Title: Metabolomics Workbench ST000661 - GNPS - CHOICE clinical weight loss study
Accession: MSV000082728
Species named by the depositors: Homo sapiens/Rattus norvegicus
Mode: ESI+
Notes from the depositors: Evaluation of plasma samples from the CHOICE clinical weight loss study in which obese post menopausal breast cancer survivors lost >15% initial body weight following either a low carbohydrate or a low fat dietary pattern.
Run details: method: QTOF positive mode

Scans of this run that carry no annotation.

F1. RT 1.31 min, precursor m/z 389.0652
195.0362 (999), 116.9681 (429), 371.0564 (153), 134.9790 (48), 389.0636 (40), 152.9872 (27)

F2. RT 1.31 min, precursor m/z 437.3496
437.3440 (999), 377.2888 (167), 59.0702 (123), 420.2955 (109), 420.3187 (109), 116.9684 (86), 59.0794 (41), 95.0838 (17)

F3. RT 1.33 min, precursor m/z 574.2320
574.2306 (999), 368.0663 (272), 204.0426 (136), 176.0104 (120), 83.0506 (35), 135.0196 (33), 274.0862 (27), 222.0509 (26), 322.0253 (26), 290.0832 (18), 353.1873 (18), 304.0951 (16), 147.0175 (15), 228.0386 (13), 159.0213 (12), 322.1124 (11), 176.9936 (8), 338.0662 (8), 323.1905 (7), 78.9970 (7), 184.0742 (7), 223.0742 (6)

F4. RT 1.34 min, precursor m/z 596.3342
596.3307 (999), 184.0734 (508), 244.0367 (78), 550.1600 (58), 353.1811 (54), 594.3275 (40), 577.9896 (40), 104.1081 (39), 125.0003 (19)

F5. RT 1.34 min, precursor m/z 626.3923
568.3398 (999), 184.0742 (155), 626.3985 (96), 566.3153 (63), 104.1076 (60), 550.3345 (35), 503.1948 (30), 572.8312 (24), 481.2212 (22)

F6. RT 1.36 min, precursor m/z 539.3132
539.3127 (999), 184.0740 (403), 502.3228 (223), 455.1914 (144), 104.1094 (139), 124.9990 (103), 319.1881 (57), 443.1839 (38), 521.4377 (33), 502.2585 (33), 443.2492 (31), 337.2657 (27), 86.0975 (25), 166.0616 (24), 319.2055 (20), 258.1141 (12), 240.0924 (11), 163.0146 (9), 521.4071 (8), 520.3286 (8), 509.7676 (8)

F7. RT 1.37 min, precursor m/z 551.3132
551.3126 (999), 502.3326 (197), 526.3259 (123), 104.1091 (84), 319.1914 (84), 184.0732 (79), 549.5767 (79), 479.1952 (54), 455.1864 (43), 86.0989 (31), 162.9471 (29), 343.1921 (21), 192.9604 (19), 258.1095 (14), 521.7808 (10), 479.1854 (10), 104.1304 (9), 118.9197 (7)

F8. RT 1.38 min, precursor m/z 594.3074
594.3139 (999), 535.2476 (493), 558.2972 (345), 104.1061 (140), 319.1934 (33)

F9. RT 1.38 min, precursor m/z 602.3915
544.3381 (999), 184.0720 (111), 602.3914 (94), 526.3263 (55), 104.1080 (39)

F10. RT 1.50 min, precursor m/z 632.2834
632.2905 (999), 59.0663 (153), 572.2606 (141), 438.2979 (123), 441.6592 (59), 496.3301 (32), 574.2455 (28), 487.2443 (16)

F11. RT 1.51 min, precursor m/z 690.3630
496.3394 (999), 184.0725 (364), 690.3646 (197)

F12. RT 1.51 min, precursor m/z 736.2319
195.0360 (999), 736.2358 (648), 116.9678 (104)

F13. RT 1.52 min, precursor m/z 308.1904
267.1617 (999), 285.1781 (159), 308.1894 (102), 116.9675 (94), 266.3280 (63), 266.9471 (47), 195.0322 (27)

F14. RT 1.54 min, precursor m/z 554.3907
496.3399 (999), 184.0731 (561), 554.3943 (212), 478.3306 (55), 537.4202 (37), 494.7820 (24), 184.0937 (23)

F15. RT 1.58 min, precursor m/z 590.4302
590.4240 (999), 573.4008 (328), 291.2314 (134), 133.0880 (92), 487.2143 (67), 560.2982 (58), 531.2461 (54), 549.2114 (50), 549.3420 (50), 493.2252 (41), 457.1982 (39), 530.3157 (37), 572.4252 (36), 89.0622 (35), 395.0758 (32), 549.2552 (30), 572.4580 (29), 559.2920 (29), 319.1502 (29), 534.3007 (28), 447.2646 (24), 508.2434 (24), 312.2566 (22), 279.2325 (20), 496.3406 (20), 486.7489 (20), 201.0430 (19), 147.0828 (18)

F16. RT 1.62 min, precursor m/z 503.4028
184.0731 (999), 503.4090 (667), 444.2758 (609), 400.2453 (363), 125.0029 (259), 104.1091 (204), 443.2751 (191), 444.2945 (176), 360.2148 (144), 486.3801 (134), 161.0163 (115), 486.3381 (100), 166.0609 (96), 399.2417 (91), 467.3910 (82), 163.0165 (77), 166.0726 (39), 162.0256 (39), 131.0073 (35), 496.3593 (34), 314.2874 (27)

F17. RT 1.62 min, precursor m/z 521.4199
521.4203 (999), 184.0740 (379), 462.2612 (322), 503.3345 (227), 185.0751 (225), 503.4118 (219), 193.1692 (130), 105.1117 (112), 461.2526 (101), 338.2846 (96), 104.1092 (94), 316.2849 (93), 461.1775 (90), 391.3902 (83), 457.4112 (78), 195.0401 (73), 503.4351 (70), 462.2338 (67), 125.0021 (58), 223.1620 (47), 485.3944 (46), 259.1168 (34), 187.1471 (29), 485.4146 (23)

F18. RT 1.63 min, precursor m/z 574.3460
574.3499 (999), 184.0721 (509), 557.2254 (103), 262.0565 (67), 518.3187 (50), 158.9191 (21), 125.0013 (18)

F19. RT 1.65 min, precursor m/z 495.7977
478.3301 (999), 184.0739 (988), 313.2749 (157), 477.4082 (132), 258.1137 (110), 125.0004 (83), 104.1080 (66), 349.3447 (42), 335.2654 (42), 477.3851 (33), 181.0225 (31), 258.1351 (24)

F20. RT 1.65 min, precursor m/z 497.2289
184.0739 (999), 479.3319 (378), 478.3309 (266), 104.1089 (220), 185.0786 (206), 125.0026 (95), 86.0981 (68), 313.2735 (66), 105.1144 (44), 258.1070 (36), 314.2773 (29), 479.3694 (28), 494.7993 (27), 60.0904 (23), 420.2584 (23)

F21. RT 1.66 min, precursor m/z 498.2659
184.0738 (999), 480.3352 (580), 185.0771 (356), 186.0779 (299), 104.1089 (292), 105.1123 (116), 124.9997 (93), 166.0626 (63), 479.3469 (56), 258.1101 (52), 87.1018 (50), 86.0971 (47), 315.2747 (46), 314.2705 (46), 260.1187 (41), 421.2615 (35)

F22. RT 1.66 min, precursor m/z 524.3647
184.0740 (999), 186.0751 (181), 185.0792 (108), 506.3492 (85), 125.0045 (84), 186.0859 (64)

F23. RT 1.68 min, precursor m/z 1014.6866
518.3215 (999), 519.3251 (950), 459.2494 (229), 460.2509 (221)

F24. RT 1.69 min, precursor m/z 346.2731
346.2740 (999), 302.0312 (287), 284.0217 (227), 214.0477 (163), 212.0381 (118), 196.0385 (114), 240.0237 (101), 285.9979 (98), 172.9827 (86), 115.1223 (85), 168.0082 (84), 98.9879 (83), 286.2264 (63), 194.0252 (52), 242.0123 (43), 133.1002 (43), 140.9988 (39), 258.0419 (30), 284.0434 (16), 70.0691 (16), 186.0577 (13), 143.0141 (11), 131.0842 (11), 127.0189 (10)

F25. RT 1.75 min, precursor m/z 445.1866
445.1887 (999), 389.1267 (287), 223.0490 (269), 427.0107 (133), 232.9812 (90), 333.0692 (88), 389.1481 (85), 279.1161 (81), 335.1828 (79), 324.9156 (49), 241.0620 (33), 215.1490 (32), 205.0411 (31), 195.0353 (30), 184.0696 (22), 159.0776 (20), 57.0746 (20), 271.2078 (18), 162.9465 (14), 341.0186 (10), 148.8950 (7), 146.8725 (7)

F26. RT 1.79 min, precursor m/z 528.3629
528.3622 (999), 469.2920 (419), 184.0738 (117), 104.1089 (80), 339.2923 (71), 425.2670 (70), 487.2054 (53), 504.3412 (46), 313.2796 (37), 526.6889 (33), 487.3113 (29), 387.2854 (26), 161.0186 (25), 427.0120 (25), 289.2750 (23), 232.9868 (22), 125.0003 (19), 345.2963 (19), 498.7807 (18), 443.3210 (18), 457.2007 (16), 478.3267 (16), 86.0989 (14), 445.2095 (13), 431.1858 (13), 425.2904 (13), 166.0710 (11), 505.2128 (9)

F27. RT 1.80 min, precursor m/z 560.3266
501.2392 (999), 104.1091 (198), 504.2781 (190), 504.1575 (135), 321.2093 (69), 445.1978 (64), 508.7545 (63), 308.0927 (59), 86.1001 (52), 284.0663 (39), 284.0770 (34), 457.1957 (31), 162.9448 (31), 354.0495 (27), 321.2409 (24)

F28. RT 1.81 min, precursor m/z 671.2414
195.0358 (999), 671.2454 (384), 116.9706 (109), 134.9770 (30), 611.1838 (27), 152.9868 (22), 379.1146 (21)

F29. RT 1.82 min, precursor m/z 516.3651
516.3635 (999), 475.2105 (794), 232.9850 (252), 499.3643 (98), 327.2846 (80), 457.3072 (47)

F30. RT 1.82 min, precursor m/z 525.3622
525.3629 (999), 184.0720 (128), 507.3499 (104), 186.0794 (91), 104.1089 (64), 185.0756 (62), 187.0814 (49), 105.1105 (27), 106.1091 (18), 507.3251 (16), 342.2988 (13), 125.0029 (13), 466.2570 (10), 59.0629 (9)
